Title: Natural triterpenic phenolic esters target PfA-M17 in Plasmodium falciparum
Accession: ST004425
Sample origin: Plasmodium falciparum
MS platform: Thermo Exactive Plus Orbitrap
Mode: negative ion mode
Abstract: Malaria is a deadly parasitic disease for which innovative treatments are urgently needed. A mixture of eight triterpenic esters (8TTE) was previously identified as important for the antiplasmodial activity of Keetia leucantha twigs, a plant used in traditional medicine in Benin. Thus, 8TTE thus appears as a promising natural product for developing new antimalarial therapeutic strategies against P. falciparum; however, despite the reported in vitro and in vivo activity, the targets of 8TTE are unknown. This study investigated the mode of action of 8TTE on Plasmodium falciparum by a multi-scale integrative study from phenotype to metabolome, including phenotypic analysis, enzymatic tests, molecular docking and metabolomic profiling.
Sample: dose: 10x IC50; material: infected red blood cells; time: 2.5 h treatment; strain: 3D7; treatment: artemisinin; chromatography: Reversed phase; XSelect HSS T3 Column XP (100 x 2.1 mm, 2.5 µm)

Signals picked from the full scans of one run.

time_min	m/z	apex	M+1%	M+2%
20.24	380.244	1.9e6	24	-
20.25	398.254	3.4e6	24	-
20.25	412.270	1.9e6	24	-
20.25	326.222	1.3e6	-	-
20.25	596.427	6.1e5	-	-
20.25	277.228	6.0e5	-	-
20.25	447.323	5.6e5	-	-
20.26	537.427	8.8e5	36	-
20.27	401.301	2.7e6	23	-
20.27	408.275	2.5e6	29	-
20.27	405.252	2.1e6	21	31
20.27	288.218	1.8e6	18	-
20.27	416.265	1.7e6	23	-
20.27	533.432	1.6e6	33	-
20.27	430.300	8.8e5	-	-
20.27	515.333	7.5e5	-	-
20.27	551.442	6.0e5	-	-
20.27	497.323	5.9e5	-	-
20.27	362.253	5.5e5	-	-
20.28	354.265	4.6e6	22	-
20.28	302.189	3.8e6	20	34
20.28	309.254	3.6e6	18	-
20.28	345.231	3.2e6	22	34
20.28	371.255	2.4e6	17	-
20.28	481.400	2.3e6	33	-
20.28	473.278	2.1e6	23	27
20.28	437.302	1.5e6	-	-
20.28	310.239	1.4e6	-	-
20.28	414.314	1.1e6	-	-
20.28	493.364	9.0e5	30	-
20.28	252.160	8.3e5	-	-
20.28	431.291	8.1e5	-	-
20.28	491.289	7.0e5	-	-
20.28	444.307	6.3e5	-	-
20.28	347.210	6.0e5	-	-
20.28	378.337	5.4e5	-	-
20.29	335.210	3.0e6	15	30
20.29	469.328	1.7e6	27	-
20.29	439.273	1.0e6	31	-
20.29	353.317	7.0e5	-	-
